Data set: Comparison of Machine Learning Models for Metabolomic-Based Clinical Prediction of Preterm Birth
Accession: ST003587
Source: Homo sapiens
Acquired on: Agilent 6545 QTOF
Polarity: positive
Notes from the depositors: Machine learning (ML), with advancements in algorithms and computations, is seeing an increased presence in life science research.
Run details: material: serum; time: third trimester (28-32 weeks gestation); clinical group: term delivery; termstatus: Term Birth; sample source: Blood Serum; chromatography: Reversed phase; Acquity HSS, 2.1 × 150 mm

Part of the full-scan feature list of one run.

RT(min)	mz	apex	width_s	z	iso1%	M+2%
10.94	154.966	2.4e2	4	-	-	-
10.95	527.341	3.7e2	11	-	-	-
10.96	184.886	2.6e2	4	-	-	-
10.96	524.362	3.9e2	8	-	-	-
10.97	526.840	1.1e3	14	-	-	-
10.97	411.092	7.1e2	3	-	-	-
10.97	68.993	3.6e2	6	-	-	-
10.97	140.995	2.9e2	5	-	-	-
10.97	412.319	2.7e2	5	-	-	-
10.97	214.917	2.6e2	4	-	-	-
10.98	145.984	3.4e2	5	-	-	-
10.99	621.399	1.1e3	13	1	24	-
11.00	114.956	4.8e2	73	-	-	-
11.00	618.921	4.6e2	4	-	-	-
11.01	499.978	3.5e2	7	3	78	-
11.01	64.016	2.7e2	4	-	-	-
11.01	621.901	6.9e2	12	-	-	-
11.02	184.003	2.5e2	4	-	-	-
11.03	619.423	2.7e2	5	-	-	-
11.05	795.542	4.4e2	9	-	-	-
11.06	501.847	5.8e2	12	2	54	-
11.07	409.265	6.5e2	12	-	-	-
11.08	327.227	5.7e2	4	-	-	-
11.09	599.887	7.5e2	13	2	39	-
11.09	409.767	2.8e2	9	-	-	-
11.09	90.976	3.8e2	14	-	-	-
11.11	327.249	5.8e2	9	-	-	-
11.11	112.018	2.8e2	2	-	-	-
11.12	504.827	9.9e2	12	-	-	-
11.12	599.386	1.1e3	13	-	-	-
11.12	596.908	4.5e2	12	-	-	-
11.12	226.951	3.5e2	15	-	-	-
11.13	186.583	4.0e2	1	-	-	-
11.14	284.227	3.8e2	4	-	-	-
11.14	78.999	3.7e2	15	-	-	-
11.15	365.134	3.3e2	3	-	-	-
11.17	61.007	4.2e2	9	-	-	-
11.17	160.949	3.7e2	42	-	-	-
11.18	694.446	3.7e2	8	-	-	-
11.18	184.886	2.9e2	5	-	-	-
11.18	392.189	2.4e2	1	-	-	-
11.19	479.834	4.1e2	11	-	-	-
11.19	184.003	3.7e2	4	-	-	-
11.19	484.470	2.9e2	3	-	-	-
11.20	575.396	3.2e2	4	-	-	-
11.22	577.373	1.1e3	11	1	29	-
11.22	482.814	6.5e2	12	-	-	-
11.22	380.190	3.0e2	3	-	-	-
11.23	89.507	2.9e2	2	-	-	-
11.23	577.874	7.9e2	13	-	-	-
11.24	460.268	2.7e2	4	-	-	-
11.24	751.515	4.0e2	9	-	-	-
11.25	672.433	4.2e2	12	-	-	-
11.26	574.894	4.1e2	12	-	-	-
11.26	243.884	3.6e2	5	-	-	-
11.27	89.507	3.5e2	7	-	-	-
11.28	184.886	3.0e2	6	-	-	-
11.28	78.999	3.2e2	6	-	-	-
11.29	307.187	3.2e2	3	-	-	-
11.29	672.934	3.4e2	11	-	-	-
11.30	190.599	3.0e2	3	-	-	-
11.31	439.188	7.1e2	4	-	-	-
11.31	385.167	4.0e2	3	-	-	-
11.32	457.822	2.5e2	2	-	-	-
11.33	552.881	4.3e2	9	-	-	-
11.33	140.951	3.0e2	5	-	-	-
11.34	460.801	4.7e2	12	-	-	-
11.35	650.921	3.3e2	12	-	-	-
11.36	391.186	1.1e3	4	1	28	-
11.36	112.018	3.0e2	4	-	-	-
11.36	460.299	8.7e2	10	-	-	-
11.38	90.976	3.1e2	9	-	-	-
11.38	555.360	1.0e3	12	2	60	-
11.39	650.420	5.1e2	13	-	-	-
11.39	70.494	3.1e2	2	-	-	-
11.39	467.307	3.4e2	10	-	-	-
11.40	182.961	4.8e2	90	-	-	-
11.40	126.964	3.3e2	8	-	-	-
11.40	269.208	3.6e2	15	-	-	-
11.41	362.179	5.0e2	8	-	-	-
11.41	649.448	4.3e2	5	-	-	-
11.41	145.985	3.4e2	5	-	-	-
11.41	243.884	3.0e2	5	-	-	-
11.44	530.869	3.3e2	7	-	-	-
11.45	533.347	7.9e2	13	-	-	-
11.45	313.213	3.8e2	3	-	-	-
11.46	203.971	5.4e2	88	-	-	-
11.46	327.228	4.0e2	4	-	-	-
11.47	92.006	3.9e2	13	-	-	-
11.47	223.987	6.1e2	69	-	-	-
11.49	605.421	4.6e2	6	-	-	-
11.49	145.954	4.2e2	59	-	-	-
11.49	201.976	1.2e3	105	-	-	-
11.49	140.995	4.5e2	53	-	-	-
11.49	628.908	3.9e2	10	-	-	-
11.50	561.396	5.6e2	6	-	-	-
11.50	64.016	2.7e2	5	-	-	-
11.50	112.018	3.4e2	7	-	-	-
11.50	100.075	3.3e2	5	-	-	-
11.51	269.208	3.0e2	4	-	-	-
11.51	517.369	4.5e2	6	-	-	-
11.51	126.965	4.5e2	20	-	-	-
11.51	117.959	2.4e2	1	-	-	-
11.52	628.406	5.0e2	14	-	-	-
11.52	473.343	4.4e2	5	-	-	-
11.52	85.941	3.7e2	22	-	-	-
11.52	533.848	4.5e2	15	-	-	-
11.54	90.976	3.2e2	5	-	-	-
11.55	365.135	3.2e2	8	-	-	-
11.55	184.886	2.8e2	2	-	-	-
11.55	138.980	3.2e2	9	-	-	-
11.56	438.286	4.7e2	11	-	-	-
11.57	429.317	3.9e2	5	-	-	-
11.59	297.239	4.1e2	5	-	-	-
11.61	511.333	6.5e2	12	2	74	-
11.62	606.393	5.3e2	15	-	-	-
11.65	112.018	2.6e2	5	-	-	-
11.65	78.999	2.6e2	3	-	-	-
11.66	425.213	2.8e2	3	-	-	-
11.68	606.894	3.7e2	9	-	-	-
11.70	269.208	3.4e2	10	-	-	-
11.71	311.218	3.6e2	3	-	-	-
11.73	84.959	3.8e2	5	-	-	-
11.73	64.016	3.4e2	5	-	-	-
11.76	584.380	4.6e2	13	-	-	-
11.77	341.265	6.3e2	4	-	-	-
11.78	584.882	3.4e2	5	-	-	-
11.78	489.320	6.1e2	11	2	46	-
11.78	199.170	3.6e2	3	-	-	-
11.79	90.976	3.0e2	5	-	-	-
11.80	550.626	2.7e2	4	-	-	-
11.82	138.980	2.8e2	2	-	-	-
11.82	359.150	3.8e2	3	-	-	-
11.82	496.328	3.6e2	5	-	-	-
11.86	112.018	2.9e2	2	-	-	-
11.87	90.976	3.2e2	3	-	-	-
11.88	562.368	4.1e2	12	-	-	-
11.88	114.956	3.5e2	9	-	-	-
11.90	247.166	2.9e2	1	-	-	-
11.92	335.150	9.5e2	3	-	-	-
11.95	466.533	1.4e3	7	1	36	-
11.96	138.980	2.9e2	2	-	-	-
11.97	126.965	2.7e2	2	-	-	-
11.98	663.465	3.2e2	2	-	-	-
11.99	355.281	1.2e3	7	-	-	-
12.00	162.906	3.0e2	7	-	-	-
12.01	378.357	3.8e2	4	-	-	-
12.02	619.438	3.5e2	6	-	-	-
12.03	492.548	3.7e2	10	-	-	-
12.03	489.353	4.3e2	6	-	-	-
12.03	284.909	3.2e2	6	-	-	-
12.04	460.362	8.4e2	3	-	-	-
12.04	90.976	4.7e2	15	-	-	-
12.04	459.267	4.1e2	1	-	-	-
12.04	285.135	3.4e2	1	-	-	-
12.04	100.075	3.2e2	2	-	-	-
12.04	461.271	2.9e2	5	-	-	-
12.05	140.068	7.4e2	4	-	-	-
12.05	326.161	5.5e2	3	-	-	-
12.05	485.110	4.9e2	4	-	-	-
12.05	575.411	4.0e2	6	-	-	-
12.07	540.354	2.4e2	4	-	-	-
12.08	531.384	4.4e2	6	-	-	-
12.10	487.358	3.9e2	7	-	-	-
12.12	92.006	4.2e2	44	-	-	-
12.12	480.549	3.3e2	5	-	-	-
12.12	162.906	3.1e2	5	-	-	-
12.12	138.980	2.7e2	3	-	-	-
12.13	112.018	3.5e2	6	-	-	-
12.14	443.332	5.8e2	6	-	-	-
12.14	399.307	3.0e2	5	-	-	-
12.15	145.985	3.9e2	34	-	-	-
12.15	269.208	3.4e2	27	-	-	-
12.15	78.999	2.8e2	3	-	-	-
12.16	294.938	2.7e2	2	-	-	-
12.17	105.953	9.8e2	89	-	-	-
12.18	123.092	1.4e3	259	-	-	-
12.18	118.122	9.5e2	163	-	-	-
12.18	247.166	3.0e2	8	-	-	-
12.19	101.071	4.7e2	102	-	-	-
12.20	329.246	1.0e3	3	-	-	-
12.20	441.201	5.5e2	5	-	-	-
12.20	373.210	7.2e2	4	-	-	-
12.21	518.342	2.5e2	2	-	-	-
12.22	536.575	3.8e2	12	-	-	-
12.24	314.268	9.2e2	4	-	-	-
12.24	92.503	5.9e2	33	-	-	-
12.24	274.272	3.2e2	10	-	-	-
12.25	311.150	9.1e2	3	-	-	-
12.25	461.271	4.4e2	7	-	-	-
12.26	313.146	3.8e2	3	-	-	-
12.26	64.016	2.7e2	3	-	-	-
12.27	269.208	3.6e2	9	-	-	-
12.28	294.938	3.2e2	5	-	-	-
12.29	111.020	7.8e2	17	-	-	-
12.29	162.906	3.0e2	5	-	-	-
12.29	100.075	2.5e2	2	-	-	-
12.30	124.087	1.4e3	135	-	-	-
12.31	520.580	9.8e2	10	1	33	-
12.31	117.959	4.1e2	14	-	-	-
12.31	430.912	3.0e2	5	-	-	-
12.33	245.879	4.2e2	8	-	-	-
12.33	188.978	3.1e2	2	-	-	-
12.34	203.971	3.1e2	4	-	-	-
12.35	460.268	1.2e3	10	-	-	-
12.35	508.580	1.0e3	8	-	-	-
12.35	115.964	1.0e3	17	-	-	-
12.36	429.153	9.9e2	4	-	-	-
12.36	365.159	6.1e2	4	-	-	-
12.36	140.068	5.4e2	13	-	-	-
12.36	417.197	4.3e2	3	-	-	-
12.36	349.210	8.7e2	3	-	-	-
12.36	274.272	4.3e2	10	-	-	-
12.38	162.906	3.5e2	8	-	-	-
12.40	461.271	4.0e2	6	-	-	-
12.40	509.582	3.5e2	7	-	-	-
12.40	100.956	1.3e3	16	-	-	-
12.41	576.330	7.3e2	3	-	-	-
12.41	114.956	7.3e2	14	-	-	-
12.41	381.203	5.1e2	5	-	-	-
12.41	286.906	3.2e2	11	-	-	-
12.42	142.991	5.3e2	33	-	-	-
12.42	84.945	5.0e2	16	-	-	-
12.44	139.987	1.0e3	16	-	-	-
12.44	284.909	8.0e2	7	-	-	-
12.44	141.983	4.5e2	16	-	-	-
12.44	140.995	1.1e3	16	-	-	-
12.44	126.967	8.3e2	14	-	-	-
12.44	245.880	4.3e2	5	-	-	-
12.44	637.304	3.8e2	2	-	-	-
12.45	145.954	1.2e3	16	-	-	-
12.45	85.941	6.5e2	17	-	-	-
12.45	101.964	5.3e2	17	-	-	-
12.45	188.979	3.3e2	6	-	-	-
12.45	461.270	2.6e2	1	-	-	-
12.46	247.167	2.6e2	2	-	-	-
12.47	405.153	1.4e3	5	-	-	-
12.47	341.159	7.9e2	5	-	-	-
12.47	568.564	7.0e2	9	-	-	-
12.47	441.296	3.9e2	3	-	-	-
12.48	727.273	9.6e2	2	1	31	-
12.48	281.246	4.7e2	3	-	-	-
12.48	561.411	3.3e2	4	-	-	-
12.49	90.976	7.5e2	3	-	-	-
12.49	463.337	6.8e2	5	-	-	-
12.49	407.148	5.0e2	5	-	-	-
12.49	557.378	4.7e2	2	-	-	-
12.49	393.197	3.5e2	2	-	-	-
12.49	473.140	3.4e2	3	-	-	-
12.49	707.374	3.4e2	2	-	-	-
12.49	485.321	2.8e2	1	-	-	-
12.49	535.394	9.8e2	3	-	-	-
12.49	353.265	5.3e2	2	-	-	-
12.49	489.353	4.7e2	5	-	-	-
12.49	569.568	3.9e2	8	-	-	-
12.49	325.210	3.7e2	2	-	-	-
12.49	564.607	2.7e2	2	-	-	-
12.50	140.068	1.3e3	4	-	-	-
12.50	406.156	3.9e2	3	-	-	-
12.50	438.195	3.0e2	2	-	-	-
12.51	509.380	7.0e2	3	-	-	-
12.51	487.337	3.5e2	7	-	-	-
12.51	531.360	3.5e2	2	-	-	-
12.52	274.273	3.4e2	7	-	-	-
12.52	383.199	2.7e2	1	-	-	-
12.54	381.203	6.4e2	4	-	-	-
12.54	184.888	2.7e2	3	-	-	-
12.55	141.983	3.5e2	10	-	-	-
12.55	247.167	2.9e2	4	-	-	-
12.55	124.963	3.9e2	7	-	-	-
12.56	101.964	5.0e2	21	-	-	-
12.56	87.937	2.8e2	4	-	-	-
12.56	84.945	3.1e2	9	-	-	-
12.58	508.579	3.1e2	4	-	-	-
12.59	101.070	3.7e2	9	-	-	-
12.60	116.952	2.9e2	2	-	-	-
12.60	188.978	3.4e2	4	-	-	-
12.61	245.879	4.7e2	27	-	-	-
12.61	185.988	3.5e2	5	-	-	-
12.61	243.884	1.2e3	19	-	-	-
12.62	548.611	8.3e2	12	1	47	-
12.62	535.395	3.6e2	3	-	-	-
12.63	350.211	6.6e2	3	-	-	-
12.63	286.906	3.8e2	11	-	-	-
12.65	561.410	2.8e2	2	-	-	-
12.68	247.166	3.8e2	6	-	-	-
12.68	185.988	2.8e2	2	-	-	-
12.68	536.611	8.4e2	11	1	46	-
12.72	461.271	3.2e2	4	-	-	-
12.73	365.177	6.4e2	3	-	-	-
12.74	388.210	3.7e2	15	-	-	-
12.75	561.411	4.2e2	7	-	-	-
12.75	145.985	3.6e2	21	-	-	-
12.75	296.294	2.6e2	3	-	-	-
12.77	157.083	3.5e2	2	-	-	-
12.78	260.931	2.4e2	2	-	-	-
12.79	286.906	2.8e2	6	-	-	-
12.86	90.976	3.4e2	14	-	-	-
12.88	492.372	4.6e2	3	-	-	-
12.89	513.351	3.8e2	3	-	-	-
12.89	101.070	3.3e2	8	-	-	-
12.89	469.387	6.6e2	4	-	-	-
12.89	269.208	4.2e2	31	-	-	-
12.91	101.965	3.0e2	4	-	-	-
12.91	521.418	3.9e2	3	-	-	-
12.93	559.129	3.8e2	3	-	-	-
12.93	337.104	3.6e2	21	-	-	-
12.94	582.205	5.3e2	2	-	-	-
12.94	362.925	3.1e2	6	-	-	-
12.95	398.217	4.0e2	6	-	-	-
12.95	605.374	3.5e2	2	-	-	-
12.96	541.384	4.5e2	3	-	-	-
12.97	583.393	1.2e3	3	1	30	-
12.97	513.351	8.8e2	3	-	-	-
12.97	537.411	5.6e2	3	-	-	-
12.97	493.324	4.5e2	2	-	-	-
12.97	492.373	4.5e2	3	-	-	-
12.97	559.394	4.4e2	2	-	-	-
12.97	591.385	3.1e2	4	-	-	-
12.97	537.350	3.0e2	3	-	-	-
12.97	607.390	1.3e3	3	1	32	-
12.97	437.192	1.2e3	6	1	23	-
12.97	107.966	1.2e3	116	-	-	-
12.97	489.353	8.5e2	3	-	-	-
12.97	294.938	6.0e2	29	-	-	-
12.97	447.902	4.0e2	37	-	-	-
12.98	515.368	7.0e2	4	-	-	-
12.98	449.140	6.5e2	3	-	-	-
12.98	517.128	4.0e2	3	-	-	-
12.98	511.335	3.6e2	2	-	-	-
12.98	659.374	3.6e2	2	-	-	-
12.98	543.398	3.6e2	3	-	-	-
12.98	675.377	3.3e2	2	-	-	-
12.98	586.502	6.4e2	5	-	-	-
12.98	441.296	4.4e2	7	-	-	-
12.99	140.068	1.3e3	5	-	-	-
12.99	397.215	1.2e3	8	-	-	-
12.99	311.928	3.8e2	25	-	-	-
12.99	328.918	3.4e2	5	-	-	-
13.00	379.915	4.0e2	54	-	-	-
13.00	337.104	3.8e2	5	-	-	-
13.01	260.931	4.8e2	20	-	-	-
13.01	464.892	3.5e2	25	-	-	-
13.02	422.179	2.9e2	4	-	-	-
13.03	354.192	3.7e2	7	-	-	-
13.03	313.165	3.3e2	6	-	-	-
13.03	157.083	3.8e2	4	-	-	-
13.04	269.207	3.0e2	3	-	-	-
13.06	429.403	5.6e2	6	-	-	-
13.07	126.967	4.5e2	3	-	-	-
13.07	284.909	4.1e2	3	-	-	-
13.07	101.965	3.4e2	2	-	-	-
13.08	100.956	5.1e2	6	-	-	-
13.08	114.956	3.2e2	4	-	-	-
13.08	115.964	3.4e2	4	-	-	-
13.08	461.272	2.9e2	1	-	-	-
13.09	85.941	3.0e2	2	-	-	-
13.09	708.509	2.7e2	3	-	-	-
13.10	514.445	4.2e2	9	-	-	-
13.11	382.204	1.4e3	6	-	-	-
13.11	90.976	8.1e2	3	-	-	-
13.11	341.177	4.6e2	6	-	-	-
13.11	617.472	3.9e2	3	-	-	-
13.11	441.296	3.3e2	9	-	-	-
13.12	140.068	1.1e3	4	-	-	-
13.12	513.350	5.1e2	3	-	-	-
13.12	615.457	4.9e2	3	-	-	-
13.13	491.369	1.5e3	4	1	26	-
13.13	535.395	5.2e2	3	-	-	-
13.13	607.390	4.8e2	2	-	-	-
13.13	274.272	3.8e2	15	-	-	-
13.13	407.168	5.7e2	6	-	-	-
13.13	396.905	3.7e2	14	-	-	-
13.14	339.181	1.1e3	6	-	-	-
13.14	383.205	3.9e2	5	-	-	-
13.14	425.359	3.3e2	3	-	-	-
13.14	328.917	3.2e2	7	-	-	-
13.14	586.502	6.2e2	4	-	-	-
13.15	111.020	3.1e2	2	-	-	-
13.17	175.954	2.7e2	2	-	-	-
13.19	460.268	1.1e3	20	-	-	-
13.22	708.509	2.6e2	3	-	-	-
13.23	461.271	3.6e2	7	-	-	-
13.24	430.912	5.0e2	123	-	-	-
13.24	396.906	3.0e2	3	-	-	-
13.30	188.979	3.2e2	3	-	-	-
13.30	157.083	2.6e2	3	-	-	-
13.31	269.208	4.2e2	58	-	-	-
13.31	396.905	3.1e2	3	-	-	-
13.35	260.931	2.8e2	9	-	-	-
13.40	563.426	3.9e2	5	-	-	-
13.40	464.892	2.7e2	4	-	-	-
13.42	101.071	3.8e2	7	-	-	-
13.43	116.952	3.2e2	3	-	-	-
13.45	260.931	2.7e2	2	-	-	-
13.48	117.959	2.7e2	2	-	-	-
13.48	101.071	2.7e2	4	-	-	-
13.48	90.976	3.4e2	9	-	-	-
13.49	366.137	2.7e2	4	-	-	-
13.52	113.947	2.7e2	4	-	-	-
